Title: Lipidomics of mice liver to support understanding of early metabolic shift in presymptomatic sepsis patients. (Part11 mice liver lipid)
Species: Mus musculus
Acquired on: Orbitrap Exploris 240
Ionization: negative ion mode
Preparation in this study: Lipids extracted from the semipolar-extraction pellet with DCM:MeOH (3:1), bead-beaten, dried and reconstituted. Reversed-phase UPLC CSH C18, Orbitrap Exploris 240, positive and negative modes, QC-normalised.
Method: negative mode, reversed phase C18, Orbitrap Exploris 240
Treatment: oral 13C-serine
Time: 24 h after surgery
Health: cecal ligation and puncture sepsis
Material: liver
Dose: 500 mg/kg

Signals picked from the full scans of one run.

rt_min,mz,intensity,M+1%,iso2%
15.57,313.078,2.4e5,22,12
15.58,224.027,1.5e5,-,-
15.58,297.047,1.4e5,-,-
15.66,1451.996,2.1e5,94,45
15.72,223.028,6.6e5,-,-
15.87,223.028,5.2e5,-,-
16.15,210.950,2.4e5,-,-
16.15,346.018,1.7e5,13,-
16.16,256.955,2.4e5,-,-
16.17,491.359,1.9e5,-,-
16.19,493.242,3.8e5,30,7
16.19,299.002,3.0e5,-,-
18.40,377.273,2.0e5,-,-
18.99,297.153,1.3e5,-,-
19.03,311.169,2.8e5,-,-
19.66,296.890,2.1e5,-,-
19.67,323.909,1.8e5,-,-
19.94,394.891,1.6e5,-,-
20.00,401.925,2.5e5,8,-
20.16,299.919,1.6e5,-,-
20.26,394.891,1.9e5,-,-
20.37,663.846,1.5e5,-,-
20.41,595.859,1.6e5,-,-
20.43,394.890,1.4e5,-,-
20.43,391.897,1.3e5,-,-
20.48,298.887,1.4e5,-,-
20.52,333.938,3.5e5,-,-
20.56,527.872,1.5e5,-,-
20.67,537.901,2.4e5,-,-
20.67,459.884,1.3e5,-,-
20.77,394.891,1.9e5,-,-
20.79,265.951,2.7e5,-,-
20.82,605.888,2.2e5,-,-
20.82,731.833,1.3e5,-,-
20.90,571.868,1.3e5,-,-
20.90,432.865,1.2e5,-,-
20.91,231.932,2.6e5,-,-
20.91,435.894,2.1e5,25,-
20.93,367.906,3.2e5,-,-
20.94,636.827,1.7e5,-,-
20.96,306.919,6.9e5,-,-
20.96,238.932,5.3e5,-,-
20.96,469.913,2.3e5,-,-
20.96,308.916,2.2e5,-,-
20.96,704.814,1.9e5,-,-
20.96,500.852,1.8e5,-,-
20.96,240.929,1.8e5,-,-
20.96,568.840,1.7e5,-,-
20.98,442.894,4.8e5,-,-
20.98,374.906,4.6e5,-,-
20.98,444.891,2.1e5,-,-
20.98,512.878,2.0e5,-,-
20.98,673.875,1.8e5,-,-
20.98,772.801,1.3e5,-,-
20.99,578.869,6.3e5,-,-
20.99,510.881,5.0e5,-,-
20.99,646.856,4.8e5,-,-
20.99,714.843,4.6e5,-,-
20.99,782.830,3.7e5,-,-
20.99,580.866,2.1e5,-,-
20.99,503.881,2.1e5,-,-
20.99,918.805,1.9e5,-,-
20.99,648.853,1.9e5,-,-
20.99,352.912,1.6e5,-,-
20.99,741.859,1.6e5,-,-
20.99,376.903,1.5e5,-,-
20.99,840.788,1.5e5,-,-
20.99,799.819,1.5e5,-,-
20.99,624.861,1.4e5,-,-
20.99,784.830,1.3e5,-,-
20.99,852.818,1.2e5,-,-
21.00,850.817,3.6e5,-,-
21.00,996.822,2.8e5,-,-
21.00,594.842,2.1e5,-,-
21.00,716.841,1.9e5,-,-
21.00,215.868,1.8e5,-,-
21.00,847.811,1.7e5,-,-
21.00,711.837,1.6e5,-,-
21.00,556.874,1.6e5,-,-
21.00,575.863,1.4e5,-,-
21.00,892.795,1.4e5,79,75
21.00,1122.770,1.3e5,-,-
21.00,800.805,1.2e5,-,-
21.01,792.859,9.7e5,14,9
21.01,860.847,6.6e5,14,-
21.01,808.833,5.6e5,31,16
21.01,430.928,5.3e5,22,12
21.01,928.835,5.0e5,-,-
21.01,634.890,4.9e5,35,14
21.01,235.926,4.8e5,-,-
21.01,498.915,4.2e5,25,18
21.01,770.865,3.8e5,35,21
21.01,838.852,3.0e5,-,-
21.01,343.995,3.0e5,-,-
21.01,249.978,2.9e5,-,-
21.01,906.840,2.8e5,-,-
21.01,371.901,2.3e5,-,-
21.01,507.875,2.1e5,-,-
21.01,1080.783,2.1e5,-,-
21.01,439.888,2.1e5,-,-
21.01,986.793,1.9e5,-,-
21.01,643.851,1.9e5,-,-
21.01,402.885,1.6e5,-,-
21.01,692.848,1.5e5,-,-
21.01,201.071,1.5e5,-,-
21.01,760.835,1.5e5,68,72
21.01,779.824,1.4e5,-,-
21.01,1019.763,1.2e5,-,-
21.02,724.872,1.1e6,13,-
21.02,604.871,7.2e5,-,-
21.02,536.884,6.0e5,-,-
21.02,740.846,5.7e5,-,-
21.02,702.877,5.6e5,19,16
21.02,672.858,5.5e5,-,-
21.02,566.903,5.2e5,27,22
21.02,468.896,4.6e5,-,-
21.02,203.087,4.1e5,-,-
21.02,876.821,3.9e5,35,-
21.02,944.808,2.9e5,-,-
21.02,1012.796,2.5e5,41,-
21.02,870.803,2.3e5,-,-
21.02,798.810,2.3e5,-,-
21.02,802.817,2.2e5,35,-
21.02,974.827,1.9e5,-,-
21.02,990.805,1.9e5,-,-
21.02,1064.810,1.8e5,-,-
21.02,332.922,1.8e5,-,-
21.02,756.820,1.8e5,-,-
21.02,203.074,1.8e5,-,-
21.02,824.810,1.6e5,77,-
21.02,938.790,1.5e5,-,-
21.02,1058.791,1.4e5,-,-
21.02,688.833,1.3e5,-,-
21.02,846.801,1.2e5,-,-
21.03,226.966,1.0e6,12,17
21.03,294.953,9.6e5,17,13
21.03,582.880,7.2e5,17,-
21.03,378.918,6.1e5,-,-
21.03,514.893,5.7e5,-,-
21.03,786.841,5.0e5,25,-
21.03,854.829,4.1e5,28,-
21.03,922.816,2.9e5,34,-
21.03,934.785,2.5e5,-,-
21.03,400.909,2.2e5,-,-
21.03,666.842,2.2e5,-,-
21.03,1006.777,2.1e5,-,-
21.03,1070.759,1.8e5,-,-
21.03,1002.774,1.6e5,-,-
21.03,764.848,1.4e5,-,-
21.03,1074.766,1.4e5,-,-
21.03,620.845,1.3e5,-,-
21.03,708.829,1.3e5,-,-
21.04,718.854,5.4e5,27,-
21.04,446.905,4.9e5,-,-
21.04,310.931,4.1e5,-,-
21.04,866.797,3.0e5,-,-
21.04,730.823,2.6e5,-,-
21.04,844.801,1.9e5,-,-
21.04,996.760,1.7e5,-,-
21.04,950.762,1.6e5,-,-
21.04,696.860,1.5e5,-,-
21.04,882.775,1.5e5,-,-
21.04,928.773,1.4e5,-,-
21.04,848.811,1.4e5,50,-
21.04,552.858,1.2e5,-,-
21.04,1148.769,1.2e5,-,-
21.05,650.867,5.3e5,22,-
21.05,526.868,2.4e5,-,-
21.05,656.825,1.7e5,-,-
21.05,792.796,1.6e5,-,-
21.05,776.817,1.6e5,-,-
21.05,640.842,1.5e5,-,-
21.05,712.838,1.3e5,-,-
21.05,912.791,1.3e5,-,-
21.05,1018.752,1.3e5,-,-
21.06,254.917,3.3e5,-,-
21.06,594.855,2.7e5,-,-
21.06,662.836,2.4e5,-,-
21.06,734.829,1.8e5,-,-
21.06,644.850,1.7e5,-,-
21.06,598.854,1.4e5,-,-
21.06,678.815,1.4e5,-,-
21.06,814.787,1.3e5,-,-
21.07,458.880,2.3e5,-,-
21.09,322.904,2.6e5,-,-
21.09,390.891,2.1e5,-,-
21.09,860.786,1.4e5,-,-
21.09,610.828,1.3e5,-,-
21.09,724.810,1.3e5,-,-
21.10,520.850,1.5e5,-,-
21.10,588.837,1.4e5,-,-
21.10,560.886,1.3e5,-,-
21.13,452.862,1.3e5,-,-
21.14,492.898,1.2e5,20,-
21.19,576.863,1.4e5,-,-
21.19,384.875,1.3e5,-,-
21.22,215.868,9.7e5,-,-
21.22,217.865,6.4e5,-,-
21.22,205.988,6.1e5,-,-
21.22,241.946,5.8e5,-,-
21.22,227.894,5.4e5,-,-
21.22,231.932,4.7e5,-,-
21.22,229.920,4.6e5,-,-
21.22,352.853,4.1e5,-,-
21.22,231.918,2.9e5,24,-
21.22,420.840,2.3e5,-,-
21.22,469.781,1.6e5,-,-
21.22,660.709,1.5e5,-,-
21.22,233.931,1.4e5,-,-
21.22,500.784,1.4e5,-,-
21.23,272.959,1.6e5,-,-
21.25,225.798,1.4e5,-,-
21.28,424.911,1.3e5,-,-
21.34,352.854,1.6e5,-,-
21.47,249.978,3.2e5,-,-
21.61,249.978,8.8e5,9,-
21.61,231.932,6.3e5,-,-
21.61,361.889,4.8e5,-,-
21.61,225.897,4.6e5,-,-
21.61,498.788,4.3e5,-,-
21.61,239.949,3.7e5,-,-
21.61,208.977,1.7e5,-,-
21.61,227.894,1.4e5,-,-
21.61,274.960,1.3e5,-,-
21.69,249.978,2.1e5,-,-
21.69,239.949,1.7e5,-,-
21.92,249.978,8.1e5,-,-
21.92,235.926,7.4e5,-,-
21.92,225.897,2.8e5,-,-
21.92,239.949,2.1e5,-,-
21.92,352.854,2.0e5,-,-
